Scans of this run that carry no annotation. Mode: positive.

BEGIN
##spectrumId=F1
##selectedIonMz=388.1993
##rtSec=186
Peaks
120.0840 -> I=45
171.1495 -> I=100
177.1022 -> I=23
199.1444 -> I=27
245.1254 -> I=25
297.1432 -> I=49
311.1375 -> I=20
318.1149 -> I=19
320.1417 -> I=36
345.6699 -> I=31
346.1584 -> I=19
346.6799 -> I=32
359.6683 -> I=24
360.6646 -> I=24
362.1613 -> I=23
362.6695 -> I=23
368.6729 -> I=44
369.1672 -> I=59
369.6663 -> I=29
375.6590 -> I=21
384.6763 -> I=25
385.1660 -> I=21
END

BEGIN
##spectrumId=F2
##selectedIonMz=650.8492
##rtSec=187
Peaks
120.0812 -> I=12
136.0749 -> I=6
173.1313 -> I=13
183.1489 -> I=8
201.1240 -> I=26
213.0876 -> I=11
230.1147 -> I=100
231.1181 -> I=10
300.1925 -> I=29
301.1946 -> I=7
337.2240 -> I=28
338.2256 -> I=6
343.1961 -> I=5
365.2193 -> I=20
366.2193 -> I=4
399.2031 -> I=6
463.2510 -> I=6
546.7740 -> I=5
581.3469 -> I=4
594.3231 -> I=12
609.3367 -> I=11
610.3442 -> I=7
END

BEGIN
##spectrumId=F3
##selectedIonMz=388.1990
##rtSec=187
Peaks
151.1243 -> I=12
167.0892 -> I=16
171.1479 -> I=100
172.1557 -> I=20
177.1040 -> I=18
179.1195 -> I=13
306.1476 -> I=23
320.1465 -> I=49
332.1768 -> I=12
342.1768 -> I=18
345.6785 -> I=16
346.1682 -> I=18
347.1784 -> I=24
359.1674 -> I=12
359.6688 -> I=23
360.1644 -> I=26
361.6699 -> I=16
364.1806 -> I=14
368.6721 -> I=41
368.7084 -> I=13
369.6759 -> I=16
384.6836 -> I=13
END

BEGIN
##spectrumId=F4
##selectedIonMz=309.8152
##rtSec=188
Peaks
86.0942 -> I=35
91.0545 -> I=21
118.0605 -> I=13
136.0741 -> I=100
137.0773 -> I=17
147.0396 -> I=15
220.0964 -> I=15
223.0952 -> I=15
226.9844 -> I=14
229.0059 -> I=15
230.9155 -> I=19
241.0683 -> I=17
250.0966 -> I=25
260.9303 -> I=16
270.1102 -> I=32
277.1071 -> I=13
281.1125 -> I=13
282.1094 -> I=40
284.1287 -> I=15
293.1345 -> I=13
294.1568 -> I=13
302.1393 -> I=13
END

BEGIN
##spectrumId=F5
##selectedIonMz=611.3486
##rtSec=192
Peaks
101.0734 -> I=7
120.0808 -> I=11
129.1020 -> I=7
148.0586 -> I=7
169.1328 -> I=11
197.1313 -> I=25
242.1492 -> I=9
245.1135 -> I=100
246.1178 -> I=12
296.1983 -> I=32
342.1780 -> I=9
343.1872 -> I=6
355.1691 -> I=6
359.2117 -> I=6
395.2632 -> I=16
427.2759 -> I=9
455.2651 -> I=9
456.2715 -> I=9
486.2753 -> I=7
492.3234 -> I=8
583.3234 -> I=27
584.3243 -> I=8
END

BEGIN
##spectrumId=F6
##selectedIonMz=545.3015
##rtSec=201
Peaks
136.0789 -> I=11
173.1285 -> I=53
201.1225 -> I=41
202.1250 -> I=18
213.1601 -> I=8
229.1561 -> I=100
230.1673 -> I=11
245.1315 -> I=27
261.1270 -> I=8
263.1292 -> I=8
286.1764 -> I=21
300.1944 -> I=15
302.1485 -> I=11
325.1569 -> I=8
330.1492 -> I=9
339.1581 -> I=9
350.1672 -> I=12
360.1868 -> I=11
383.2373 -> I=22
421.2072 -> I=14
448.7004 -> I=11
531.3001 -> I=8
END

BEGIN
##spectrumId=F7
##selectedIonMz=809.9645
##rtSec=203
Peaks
86.0976 -> I=4
104.0563 -> I=10
129.1026 -> I=7
216.1353 -> I=5
228.1365 -> I=4
230.1236 -> I=4
259.1131 -> I=4
263.1417 -> I=10
354.2276 -> I=4
355.0478 -> I=5
360.1927 -> I=100
361.1937 -> I=18
362.1978 -> I=5
383.2295 -> I=4
459.2590 -> I=6
460.2585 -> I=4
516.8014 -> I=4
537.3245 -> I=4
561.2741 -> I=5
588.3094 -> I=5
638.3611 -> I=7
768.4503 -> I=4
END

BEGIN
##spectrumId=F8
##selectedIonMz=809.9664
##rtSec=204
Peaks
86.0983 -> I=10
120.0806 -> I=6
136.0733 -> I=4
171.0756 -> I=4
183.1505 -> I=3
189.0923 -> I=3
200.1380 -> I=6
211.1453 -> I=3
256.1411 -> I=4
263.1424 -> I=16
292.1320 -> I=4
308.1287 -> I=5
308.2001 -> I=3
355.0510 -> I=3
360.1931 -> I=100
361.1981 -> I=29
459.2646 -> I=3
460.2590 -> I=4
537.3005 -> I=3
580.8354 -> I=3
639.3470 -> I=5
808.4330 -> I=5
END

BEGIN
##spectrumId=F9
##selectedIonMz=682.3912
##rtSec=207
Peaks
84.0816 -> I=13
124.0877 -> I=14
173.1275 -> I=20
226.1195 -> I=19
263.1541 -> I=20
264.1416 -> I=15
298.1757 -> I=13
340.1682 -> I=11
360.1916 -> I=100
361.1890 -> I=11
362.1912 -> I=16
369.2574 -> I=12
425.1966 -> I=9
453.2423 -> I=15
492.3306 -> I=10
500.2668 -> I=10
549.2915 -> I=10
550.3015 -> I=13
586.4465 -> I=10
636.3259 -> I=13
653.3325 -> I=14
654.3719 -> I=15
END

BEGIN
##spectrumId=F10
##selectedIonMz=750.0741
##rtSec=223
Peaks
84.0431 -> I=14
84.0821 -> I=16
86.0971 -> I=27
136.0735 -> I=19
169.1361 -> I=21
183.1471 -> I=19
186.1209 -> I=13
215.1474 -> I=14
242.1523 -> I=17
245.1114 -> I=100
342.1852 -> I=14
362.1909 -> I=19
364.2100 -> I=15
390.1948 -> I=16
505.2577 -> I=14
631.9265 -> I=13
638.3385 -> I=19
663.9932 -> I=20
674.0142 -> I=15
690.9089 -> I=13
700.8535 -> I=13
705.9166 -> I=13
END

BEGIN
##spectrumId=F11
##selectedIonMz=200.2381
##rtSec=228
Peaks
96.9419 -> I=11
116.1417 -> I=40
126.0406 -> I=10
133.0181 -> I=10
158.9700 -> I=21
160.0301 -> I=13
168.9810 -> I=8
172.0170 -> I=7
175.9754 -> I=13
176.9790 -> I=16
197.0134 -> I=8
200.2389 -> I=100
END

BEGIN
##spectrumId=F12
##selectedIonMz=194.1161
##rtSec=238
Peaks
76.9284 -> I=8
79.0578 -> I=6
96.9393 -> I=7
103.0375 -> I=10
107.0498 -> I=100
108.0514 -> I=14
109.9906 -> I=4
132.9304 -> I=4
134.0952 -> I=7
135.0442 -> I=71
136.0464 -> I=26
137.0548 -> I=6
153.0469 -> I=6
155.0767 -> I=5
170.9626 -> I=5
END

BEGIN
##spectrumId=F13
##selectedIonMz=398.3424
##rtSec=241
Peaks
98.0967 -> I=15
112.9206 -> I=8
125.0238 -> I=7
152.0509 -> I=7
164.9181 -> I=5
253.1924 -> I=7
258.8610 -> I=8
287.0738 -> I=4
289.1263 -> I=7
292.8953 -> I=9
296.1339 -> I=5
298.8905 -> I=16
305.3733 -> I=6
313.9396 -> I=9
317.0541 -> I=6
331.9558 -> I=8
336.8917 -> I=6
396.3221 -> I=5
398.3421 -> I=100
END

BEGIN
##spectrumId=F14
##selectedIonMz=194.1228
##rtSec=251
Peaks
78.0455 -> I=4
80.0728 -> I=2
83.0480 -> I=4
83.9438 -> I=3
91.0527 -> I=3
107.0504 -> I=40
108.0505 -> I=3
110.9415 -> I=4
118.9276 -> I=6
135.0241 -> I=5
135.0449 -> I=100
136.0517 -> I=4
136.9413 -> I=4
149.1113 -> I=4
152.0041 -> I=2
152.0773 -> I=3
172.9565 -> I=5
177.0846 -> I=6
END

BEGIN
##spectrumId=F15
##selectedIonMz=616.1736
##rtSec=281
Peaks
80.9460 -> I=16
128.9553 -> I=15
198.0810 -> I=20
224.0069 -> I=14
272.9185 -> I=14
280.8964 -> I=17
291.1151 -> I=14
296.9110 -> I=18
299.1724 -> I=17
323.0495 -> I=16
379.8637 -> I=16
413.9739 -> I=21
415.1743 -> I=16
415.9699 -> I=18
462.8613 -> I=14
464.9076 -> I=21
477.9829 -> I=41
489.8377 -> I=16
538.8992 -> I=15
546.8869 -> I=15
557.1655 -> I=82
616.1696 -> I=100
END

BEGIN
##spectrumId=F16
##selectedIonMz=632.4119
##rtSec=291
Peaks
159.1178 -> I=2
199.1484 -> I=2
213.1700 -> I=2
245.1541 -> I=4
337.2513 -> I=5
355.2630 -> I=100
356.2662 -> I=24
357.2700 -> I=6
373.2731 -> I=24
374.2782 -> I=7
419.2615 -> I=4
428.2675 -> I=5
429.2305 -> I=3
431.2761 -> I=24
432.2802 -> I=9
437.2729 -> I=2
447.2393 -> I=20
448.2462 -> I=4
449.2844 -> I=2
465.2520 -> I=20
466.2569 -> I=8
483.2580 -> I=5
END

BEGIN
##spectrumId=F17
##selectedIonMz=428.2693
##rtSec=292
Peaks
105.0714 -> I=2
147.1174 -> I=3
159.1143 -> I=2
201.1635 -> I=3
213.1654 -> I=3
227.1437 -> I=2
241.1915 -> I=3
245.1531 -> I=8
259.1720 -> I=2
319.2413 -> I=2
337.2538 -> I=5
355.2636 -> I=100
356.2676 -> I=25
357.2710 -> I=4
373.2756 -> I=7
411.2205 -> I=3
END

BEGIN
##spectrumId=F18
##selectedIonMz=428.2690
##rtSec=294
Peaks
147.1162 -> I=4
159.1184 -> I=2
199.1495 -> I=3
213.1643 -> I=4
245.1551 -> I=7
247.1714 -> I=3
261.1840 -> I=2
337.2535 -> I=6
355.2635 -> I=100
356.2678 -> I=29
357.2710 -> I=3
373.2728 -> I=7
393.2126 -> I=3
411.2201 -> I=5
END

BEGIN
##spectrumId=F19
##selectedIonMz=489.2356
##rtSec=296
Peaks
80.9482 -> I=31
97.1027 -> I=8
160.1207 -> I=7
337.2553 -> I=9
355.2686 -> I=7
411.2170 -> I=8
429.2262 -> I=15
431.2760 -> I=90
432.2763 -> I=17
433.2388 -> I=18
434.2402 -> I=8
447.2440 -> I=63
447.7473 -> I=8
448.2437 -> I=15
449.2832 -> I=7
453.2575 -> I=42
453.7802 -> I=9
454.2667 -> I=16
465.2523 -> I=100
471.2716 -> I=13
472.2599 -> I=10
483.2619 -> I=19
END

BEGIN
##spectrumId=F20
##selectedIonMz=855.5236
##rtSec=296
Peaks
84.0498 -> I=9
129.1057 -> I=11
226.9529 -> I=12
284.1247 -> I=10
431.2708 -> I=14
447.2476 -> I=44
448.2488 -> I=15
451.2483 -> I=9
453.2558 -> I=32
465.2576 -> I=53
466.2557 -> I=24
471.2660 -> I=13
483.2680 -> I=18
502.8080 -> I=10
520.8796 -> I=9
596.2931 -> I=8
670.8759 -> I=8
717.0380 -> I=9
724.3268 -> I=10
750.4178 -> I=11
775.5861 -> I=10
855.5332 -> I=100
END

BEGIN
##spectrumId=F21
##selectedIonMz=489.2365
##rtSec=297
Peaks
80.9487 -> I=63
82.9463 -> I=14
145.1039 -> I=15
171.1223 -> I=15
199.1503 -> I=12
216.9223 -> I=12
227.1831 -> I=15
253.1939 -> I=13
393.2013 -> I=17
411.2300 -> I=44
429.2310 -> I=34
431.2718 -> I=48
432.2823 -> I=23
433.2398 -> I=29
434.2400 -> I=17
447.2374 -> I=89
453.2571 -> I=50
454.2551 -> I=37
465.2539 -> I=100
466.2511 -> I=20
483.2663 -> I=12
484.2718 -> I=13
END

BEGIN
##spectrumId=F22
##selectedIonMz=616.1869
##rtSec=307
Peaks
119.0003 -> I=20
129.0994 -> I=21
158.9639 -> I=20
168.9821 -> I=24
174.9502 -> I=23
221.9377 -> I=21
278.9192 -> I=22
294.9372 -> I=21
353.9561 -> I=31
395.9489 -> I=22
451.9261 -> I=20
475.9843 -> I=21
476.0101 -> I=22
477.9879 -> I=22
540.0106 -> I=41
543.1574 -> I=30
548.2991 -> I=22
554.1459 -> I=23
557.1710 -> I=100
558.1592 -> I=25
573.1514 -> I=27
614.1712 -> I=25
END

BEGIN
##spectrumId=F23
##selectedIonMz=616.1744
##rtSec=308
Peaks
80.9481 -> I=6
149.0192 -> I=8
188.9225 -> I=7
278.9064 -> I=8
362.8853 -> I=7
393.9794 -> I=8
441.2611 -> I=11
443.7495 -> I=8
471.0287 -> I=10
485.1333 -> I=12
498.1468 -> I=12
540.0043 -> I=12
555.1573 -> I=21
557.0930 -> I=8
557.1672 -> I=66
557.2415 -> I=7
558.1749 -> I=15
559.1650 -> I=13
572.1550 -> I=21
608.9056 -> I=8
614.1799 -> I=10
616.1774 -> I=100
END

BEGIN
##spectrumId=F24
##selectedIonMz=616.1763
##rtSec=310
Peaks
90.9773 -> I=2
129.1032 -> I=2
245.1331 -> I=2
289.0037 -> I=2
324.9046 -> I=3
330.8873 -> I=2
407.8318 -> I=2
407.8765 -> I=2
499.1554 -> I=3
513.1894 -> I=2
540.0004 -> I=3
543.1471 -> I=2
555.1786 -> I=3
556.1738 -> I=2
557.0949 -> I=3
557.1636 -> I=45
558.1680 -> I=12
559.1678 -> I=8
572.1472 -> I=4
573.1451 -> I=2
614.1672 -> I=5
616.1757 -> I=100
END

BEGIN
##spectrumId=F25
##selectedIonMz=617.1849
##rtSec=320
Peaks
158.9647 -> I=3
289.9484 -> I=2
415.9717 -> I=3
455.9895 -> I=6
457.9717 -> I=2
475.9906 -> I=3
477.9835 -> I=9
498.1526 -> I=10
499.1495 -> I=3
540.0084 -> I=23
543.1469 -> I=4
555.1695 -> I=12
556.1910 -> I=4
557.1650 -> I=100
558.0121 -> I=6
558.1709 -> I=42
559.1640 -> I=11
560.1763 -> I=3
572.1516 -> I=5
614.1814 -> I=10
615.1871 -> I=6
617.1773 -> I=72
END

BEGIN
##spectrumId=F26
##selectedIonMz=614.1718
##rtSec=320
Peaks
128.9536 -> I=2
344.8036 -> I=2
482.8510 -> I=2
498.1420 -> I=2
528.1552 -> I=3
554.1626 -> I=2
555.1707 -> I=6
555.8368 -> I=2
556.1575 -> I=5
557.1645 -> I=100
558.1641 -> I=30
572.1603 -> I=2
END

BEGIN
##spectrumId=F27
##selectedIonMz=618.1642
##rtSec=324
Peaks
393.9680 -> I=3
455.9990 -> I=2
475.9958 -> I=3
477.9897 -> I=6
498.1454 -> I=5
539.9999 -> I=14
557.1646 -> I=41
558.0150 -> I=6
558.1642 -> I=16
559.1638 -> I=5
615.1767 -> I=3
616.1775 -> I=100
END

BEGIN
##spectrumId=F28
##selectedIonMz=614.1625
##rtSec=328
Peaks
158.9727 -> I=2
362.8762 -> I=2
437.1924 -> I=3
437.2259 -> I=2
478.7728 -> I=2
498.1528 -> I=6
527.1506 -> I=2
543.1359 -> I=4
544.1769 -> I=2
552.3331 -> I=3
555.1444 -> I=4
556.1860 -> I=3
557.1639 -> I=100
558.1669 -> I=15
559.1749 -> I=9
572.0995 -> I=2
572.1510 -> I=11
573.1736 -> I=3
END

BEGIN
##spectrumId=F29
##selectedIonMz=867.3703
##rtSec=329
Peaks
98.1362 -> I=5
158.9650 -> I=4
182.1037 -> I=4
200.9524 -> I=4
226.9508 -> I=4
336.9349 -> I=5
354.9181 -> I=5
389.1920 -> I=4
437.1967 -> I=4
439.1364 -> I=4
448.2927 -> I=4
453.1658 -> I=100
454.1720 -> I=40
455.1719 -> I=16
455.4668 -> I=4
456.1714 -> I=5
473.2447 -> I=4
479.9601 -> I=4
500.8043 -> I=5
608.8065 -> I=5
651.0688 -> I=5
738.7133 -> I=4
END

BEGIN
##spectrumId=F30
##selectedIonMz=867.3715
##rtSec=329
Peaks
120.9885 -> I=3
121.1034 -> I=3
123.0538 -> I=4
141.0688 -> I=4
148.1178 -> I=4
169.1343 -> I=4
174.9529 -> I=3
200.9486 -> I=4
250.1825 -> I=3
345.2130 -> I=3
400.7843 -> I=3
437.2038 -> I=4
453.1676 -> I=100
454.1683 -> I=25
455.1554 -> I=12
456.1721 -> I=4
500.1674 -> I=4
521.2045 -> I=4
527.1702 -> I=4
561.2815 -> I=5
614.1379 -> I=3
663.0499 -> I=4
END

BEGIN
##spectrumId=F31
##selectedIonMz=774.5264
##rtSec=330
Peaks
84.0495 -> I=5
86.0984 -> I=6
90.9768 -> I=13
101.0711 -> I=5
185.0816 -> I=4
201.1319 -> I=4
251.1500 -> I=4
299.1967 -> I=5
303.1276 -> I=5
304.9100 -> I=6
347.1276 -> I=4
363.8757 -> I=5
364.8634 -> I=5
366.8776 -> I=6
370.2804 -> I=5
411.2957 -> I=4
437.1934 -> I=100
438.1970 -> I=20
520.7918 -> I=5
564.7354 -> I=5
600.9181 -> I=4
719.8191 -> I=4
END

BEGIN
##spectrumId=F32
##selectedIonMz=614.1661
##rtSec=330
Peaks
210.0172 -> I=3
227.1407 -> I=3
238.9070 -> I=2
242.9718 -> I=3
288.9031 -> I=3
340.8874 -> I=3
437.1899 -> I=4
496.1318 -> I=3
498.1491 -> I=8
499.1574 -> I=6
534.9903 -> I=3
555.1453 -> I=2
555.1754 -> I=5
556.1642 -> I=5
557.1646 -> I=100
558.1628 -> I=39
559.1724 -> I=8
560.1749 -> I=3
570.1517 -> I=3
572.1545 -> I=14
573.1519 -> I=5
602.1530 -> I=3
END

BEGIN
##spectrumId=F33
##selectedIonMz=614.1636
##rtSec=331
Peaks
272.8874 -> I=4
272.9134 -> I=4
340.8817 -> I=4
340.9547 -> I=3
366.8488 -> I=3
399.7079 -> I=3
437.1932 -> I=4
438.2165 -> I=3
498.1566 -> I=7
499.1435 -> I=5
528.1619 -> I=5
529.1592 -> I=3
543.1463 -> I=3
555.1663 -> I=13
557.0536 -> I=3
557.1633 -> I=100
558.1613 -> I=29
559.1636 -> I=7
571.1475 -> I=4
572.1551 -> I=6
573.1548 -> I=5
612.3025 -> I=3
END

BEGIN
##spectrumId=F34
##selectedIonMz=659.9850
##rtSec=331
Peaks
128.9524 -> I=5
134.9989 -> I=5
184.9069 -> I=5
226.9557 -> I=6
234.0351 -> I=4
262.9239 -> I=5
272.0510 -> I=5
325.1607 -> I=6
437.2075 -> I=8
481.1786 -> I=5
542.7620 -> I=5
554.7198 -> I=6
557.1644 -> I=12
558.1703 -> I=23
590.1477 -> I=5
614.1630 -> I=6
616.1769 -> I=100
617.1752 -> I=54
618.1828 -> I=11
619.1812 -> I=12
657.1754 -> I=5
657.3621 -> I=5
END

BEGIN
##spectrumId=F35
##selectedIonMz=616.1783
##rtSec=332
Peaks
210.9302 -> I=1
262.9257 -> I=1
498.1507 -> I=5
499.1489 -> I=2
507.7032 -> I=1
513.1444 -> I=1
543.1488 -> I=2
555.1686 -> I=2
556.1630 -> I=4
557.1626 -> I=57
557.2711 -> I=1
558.1655 -> I=19
559.1732 -> I=5
572.1497 -> I=9
573.1569 -> I=3
586.1635 -> I=1
614.1794 -> I=10
616.1747 -> I=100
END

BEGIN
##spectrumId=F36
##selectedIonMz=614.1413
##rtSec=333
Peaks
136.0060 -> I=3
262.9382 -> I=3
394.8917 -> I=2
498.1456 -> I=8
499.1658 -> I=3
526.1921 -> I=2
529.1443 -> I=2
543.1476 -> I=2
555.1663 -> I=7
556.1616 -> I=3
556.5487 -> I=2
557.1630 -> I=100
558.1653 -> I=34
558.2654 -> I=2
559.1738 -> I=4
572.1477 -> I=10
573.1641 -> I=5
END

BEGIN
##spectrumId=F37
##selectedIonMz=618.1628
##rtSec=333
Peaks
248.9819 -> I=3
290.9312 -> I=3
415.9744 -> I=3
437.1972 -> I=2
455.9869 -> I=5
457.9816 -> I=2
475.9935 -> I=4
477.9959 -> I=3
498.1537 -> I=4
540.0060 -> I=14
556.1698 -> I=3
557.1652 -> I=59
558.0208 -> I=11
558.1741 -> I=17
559.1661 -> I=4
573.1596 -> I=2
615.1820 -> I=3
616.1155 -> I=2
616.1756 -> I=100
END

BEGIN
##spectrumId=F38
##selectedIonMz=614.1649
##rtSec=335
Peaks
90.9775 -> I=3
120.0842 -> I=3
302.8939 -> I=3
435.2553 -> I=3
438.7864 -> I=3
498.1521 -> I=4
513.1308 -> I=3
528.1589 -> I=12
542.1398 -> I=3
544.1470 -> I=5
554.1478 -> I=6
555.1708 -> I=7
556.1758 -> I=3
557.0529 -> I=3
557.1625 -> I=100
558.1643 -> I=45
559.1710 -> I=7
570.1637 -> I=3
572.1566 -> I=18
573.1529 -> I=11
586.1648 -> I=3
598.1924 -> I=6
END

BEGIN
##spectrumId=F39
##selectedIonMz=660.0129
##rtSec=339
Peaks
135.0817 -> I=5
226.9500 -> I=5
262.9254 -> I=12
272.0823 -> I=6
278.8939 -> I=6
328.8661 -> I=9
334.1070 -> I=5
410.8241 -> I=6
437.1988 -> I=7
486.9590 -> I=7
493.2549 -> I=5
543.1353 -> I=6
557.1610 -> I=22
558.1722 -> I=7
559.1612 -> I=8
616.1754 -> I=100
616.2537 -> I=6
617.1815 -> I=55
618.1777 -> I=23
620.1567 -> I=6
632.1525 -> I=7
633.1787 -> I=10
END

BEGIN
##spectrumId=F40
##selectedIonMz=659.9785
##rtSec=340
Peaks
90.9774 -> I=6
128.9497 -> I=6
262.9223 -> I=9
296.8647 -> I=6
318.8739 -> I=7
344.9841 -> I=6
404.8765 -> I=6
414.8781 -> I=6
454.8334 -> I=7
500.4954 -> I=7
514.9100 -> I=6
557.1697 -> I=8
558.1789 -> I=8
572.1550 -> I=7
589.4021 -> I=9
614.7577 -> I=7
616.1765 -> I=100
616.8640 -> I=8
617.1821 -> I=40
618.1815 -> I=15
619.1703 -> I=7
633.1763 -> I=6
END

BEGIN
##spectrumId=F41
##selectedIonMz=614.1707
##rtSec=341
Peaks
262.9229 -> I=3
408.8709 -> I=3
483.0103 -> I=3
498.1552 -> I=4
499.1443 -> I=4
513.1389 -> I=2
527.1583 -> I=4
529.1572 -> I=3
543.1423 -> I=2
554.1387 -> I=3
555.1720 -> I=7
556.1821 -> I=3
557.0005 -> I=3
557.1630 -> I=100
558.1653 -> I=37
559.1766 -> I=7
570.1533 -> I=3
572.1519 -> I=11
573.1537 -> I=10
586.1627 -> I=3
614.1721 -> I=13
END

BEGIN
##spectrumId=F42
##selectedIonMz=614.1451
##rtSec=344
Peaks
195.1024 -> I=2
360.8748 -> I=2
380.8914 -> I=3
409.8866 -> I=2
433.8317 -> I=2
498.1604 -> I=5
528.1593 -> I=3
529.1909 -> I=3
532.1539 -> I=2
541.6668 -> I=3
554.1418 -> I=5
555.1528 -> I=5
555.1891 -> I=3
557.1652 -> I=100
558.1682 -> I=27
559.1672 -> I=7
572.1505 -> I=16
573.1576 -> I=9
587.1569 -> I=2
598.1672 -> I=3
END

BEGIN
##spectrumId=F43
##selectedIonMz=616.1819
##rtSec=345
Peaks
226.9547 -> I=1
386.2317 -> I=1
420.8329 -> I=1
430.8492 -> I=1
455.9810 -> I=1
484.5232 -> I=1
496.1726 -> I=1
498.1551 -> I=2
499.1579 -> I=2
540.0038 -> I=1
544.1385 -> I=1
555.1752 -> I=3
557.1641 -> I=41
558.1659 -> I=19
559.1654 -> I=4
572.1511 -> I=8
573.1560 -> I=2
574.1428 -> I=2
597.8327 -> I=1
614.1782 -> I=10
614.2388 -> I=1
616.1770 -> I=100
END

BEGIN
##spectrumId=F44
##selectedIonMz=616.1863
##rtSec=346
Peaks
141.0906 -> I=3
158.9657 -> I=6
206.9640 -> I=3
234.9199 -> I=4
291.2025 -> I=3
302.8866 -> I=3
437.2576 -> I=3
478.0023 -> I=3
498.1534 -> I=12
499.1569 -> I=4
519.1970 -> I=3
528.1605 -> I=7
544.1507 -> I=5
554.1331 -> I=4
555.1702 -> I=9
556.1786 -> I=5
557.1654 -> I=100
558.1689 -> I=43
559.1639 -> I=16
572.1489 -> I=16
573.1529 -> I=12
614.1735 -> I=24
END

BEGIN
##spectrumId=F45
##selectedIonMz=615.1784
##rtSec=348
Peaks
110.0701 -> I=3
128.9555 -> I=3
194.9405 -> I=3
200.9516 -> I=4
274.9036 -> I=4
344.8804 -> I=6
481.4607 -> I=3
498.1471 -> I=9
527.1476 -> I=4
544.1440 -> I=4
556.1846 -> I=3
556.8798 -> I=3
557.1627 -> I=100
558.0376 -> I=3
558.1641 -> I=35
559.1696 -> I=5
570.1682 -> I=3
572.1527 -> I=18
573.1501 -> I=9
574.1403 -> I=4
598.1713 -> I=3
615.1834 -> I=7
END

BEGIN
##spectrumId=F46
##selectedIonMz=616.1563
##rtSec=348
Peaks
157.9880 -> I=8
226.9495 -> I=15
269.9321 -> I=8
282.9034 -> I=14
303.1895 -> I=9
338.9481 -> I=8
342.8816 -> I=8
398.8882 -> I=8
506.6626 -> I=8
543.1604 -> I=10
547.7156 -> I=9
550.8209 -> I=12
555.1609 -> I=19
556.1595 -> I=12
557.1680 -> I=100
558.1620 -> I=31
570.3669 -> I=10
572.1499 -> I=22
573.1567 -> I=21
575.2411 -> I=9
613.3438 -> I=12
614.1710 -> I=82
END

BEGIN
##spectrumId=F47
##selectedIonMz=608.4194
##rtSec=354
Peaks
195.1390 -> I=3
201.1634 -> I=6
221.1559 -> I=5
247.1678 -> I=4
275.1985 -> I=4
339.2696 -> I=4
340.2729 -> I=3
357.2782 -> I=100
358.2824 -> I=27
403.2676 -> I=6
403.7651 -> I=3
412.2717 -> I=6
412.7761 -> I=3
413.2310 -> I=4
421.2776 -> I=3
431.2456 -> I=14
432.2510 -> I=6
449.2583 -> I=28
450.2642 -> I=9
467.2678 -> I=14
468.2759 -> I=4
608.4149 -> I=3
END

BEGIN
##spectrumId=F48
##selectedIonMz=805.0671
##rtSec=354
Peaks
357.2796 -> I=3
415.2823 -> I=100
416.2856 -> I=21
417.2881 -> I=2
433.2927 -> I=15
434.2971 -> I=4
END

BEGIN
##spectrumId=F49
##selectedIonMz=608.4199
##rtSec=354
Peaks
195.1417 -> I=3
215.1811 -> I=5
221.1553 -> I=3
223.1703 -> I=3
229.1604 -> I=3
243.2066 -> I=3
247.1705 -> I=3
339.2646 -> I=4
357.2790 -> I=100
358.2803 -> I=34
359.2869 -> I=5
403.2646 -> I=3
412.2769 -> I=6
412.7792 -> I=5
413.2305 -> I=4
431.2471 -> I=19
432.2590 -> I=3
449.2567 -> I=24
450.2639 -> I=7
467.2636 -> I=14
468.2694 -> I=4
608.4127 -> I=7
END

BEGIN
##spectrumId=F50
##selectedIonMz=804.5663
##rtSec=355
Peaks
357.2796 -> I=3
415.2820 -> I=100
416.2863 -> I=19
433.2924 -> I=16
434.2969 -> I=3
608.4202 -> I=2
END

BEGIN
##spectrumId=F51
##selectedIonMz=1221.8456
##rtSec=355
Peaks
437.2201 -> I=3
437.2661 -> I=57
438.2675 -> I=11
823.5280 -> I=4
824.5449 -> I=13
825.5449 -> I=18
826.5530 -> I=3
827.5402 -> I=3
829.5555 -> I=100
830.5577 -> I=43
831.5643 -> I=15
END

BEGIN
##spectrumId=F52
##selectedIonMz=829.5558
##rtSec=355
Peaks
357.2856 -> I=3
415.2828 -> I=17
416.2853 -> I=3
435.2511 -> I=2
437.1954 -> I=29
437.2646 -> I=100
438.1400 -> I=3
438.1981 -> I=9
438.2663 -> I=25
439.2715 -> I=6
455.2740 -> I=5
757.5210 -> I=3
758.5089 -> I=2
829.5634 -> I=5
END

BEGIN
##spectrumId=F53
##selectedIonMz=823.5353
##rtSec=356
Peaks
133.0549 -> I=3
330.1650 -> I=6
357.2854 -> I=7
415.2805 -> I=15
416.2804 -> I=5
428.1973 -> I=4
428.9648 -> I=4
429.2111 -> I=5
431.2560 -> I=13
432.2494 -> I=5
432.2840 -> I=4
433.2936 -> I=7
437.1955 -> I=8
437.2650 -> I=34
449.2599 -> I=10
467.2701 -> I=4
616.1691 -> I=5
627.3979 -> I=12
627.8923 -> I=24
628.4116 -> I=4
629.3526 -> I=4
823.5422 -> I=100
END

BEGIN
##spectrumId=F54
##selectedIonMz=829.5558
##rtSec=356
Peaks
415.2825 -> I=11
416.2844 -> I=5
437.1930 -> I=31
437.2644 -> I=100
438.1973 -> I=10
438.2670 -> I=22
455.2726 -> I=3
829.5496 -> I=8
END

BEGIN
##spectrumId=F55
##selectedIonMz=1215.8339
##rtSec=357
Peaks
431.2542 -> I=4
437.2647 -> I=20
438.2698 -> I=3
823.5408 -> I=100
824.5415 -> I=51
825.5423 -> I=15
826.5552 -> I=3
829.5559 -> I=33
830.5564 -> I=8
END

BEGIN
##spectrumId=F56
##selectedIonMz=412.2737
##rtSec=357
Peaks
107.0869 -> I=5
121.1035 -> I=9
135.1152 -> I=9
161.1338 -> I=5
163.1467 -> I=9
167.1066 -> I=5
195.1393 -> I=13
209.1479 -> I=4
215.1811 -> I=8
229.1963 -> I=6
235.1685 -> I=5
247.1718 -> I=9
261.1882 -> I=7
275.1981 -> I=6
289.2234 -> I=5
301.2196 -> I=8
339.2661 -> I=11
357.2771 -> I=100
358.2843 -> I=28
395.2286 -> I=11
396.2281 -> I=6
397.2732 -> I=5
END

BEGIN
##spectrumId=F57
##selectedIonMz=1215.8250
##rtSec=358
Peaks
431.2565 -> I=3
437.2648 -> I=24
438.2660 -> I=3
823.5402 -> I=100
824.5417 -> I=55
825.5410 -> I=18
826.5437 -> I=3
829.5530 -> I=35
830.5580 -> I=11
END

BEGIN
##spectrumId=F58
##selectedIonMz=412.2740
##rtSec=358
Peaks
119.0876 -> I=9
135.1181 -> I=7
147.1178 -> I=15
149.1335 -> I=15
175.0632 -> I=5
175.1427 -> I=5
181.1270 -> I=11
203.1858 -> I=8
209.1519 -> I=5
215.1801 -> I=11
221.1523 -> I=8
229.1978 -> I=9
247.1679 -> I=16
248.1792 -> I=6
261.1896 -> I=5
264.2129 -> I=5
275.2017 -> I=5
339.2675 -> I=9
357.2785 -> I=100
358.2826 -> I=20
387.4504 -> I=7
395.2282 -> I=17
END

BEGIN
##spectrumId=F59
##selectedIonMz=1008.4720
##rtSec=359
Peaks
357.2814 -> I=4
358.2825 -> I=3
614.1674 -> I=11
615.1763 -> I=4
616.1757 -> I=100
617.1833 -> I=31
618.1802 -> I=10
634.1891 -> I=4
825.5429 -> I=2
841.5113 -> I=2
END

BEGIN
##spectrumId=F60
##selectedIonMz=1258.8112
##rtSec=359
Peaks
357.2819 -> I=3
437.2629 -> I=3
473.2408 -> I=100
474.2462 -> I=30
475.2384 -> I=34
476.2439 -> I=5
829.5445 -> I=3
835.9515 -> I=2
864.4972 -> I=3
865.5344 -> I=5
866.5380 -> I=5
867.5143 -> I=4
1059.1813 -> I=3
END

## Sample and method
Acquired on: maXis
Study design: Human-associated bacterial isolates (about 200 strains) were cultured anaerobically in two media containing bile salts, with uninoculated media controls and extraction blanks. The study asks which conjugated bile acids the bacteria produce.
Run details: strain: Coprobacillus sp. D6 (29_1); extract: methanol; medium: reinforced clostridial medium with bile salts; time: 72 h anaerobic incubation; method: polar C18 reverse phase, positive ESI, maXis Q-ToF; run type: medium control
Data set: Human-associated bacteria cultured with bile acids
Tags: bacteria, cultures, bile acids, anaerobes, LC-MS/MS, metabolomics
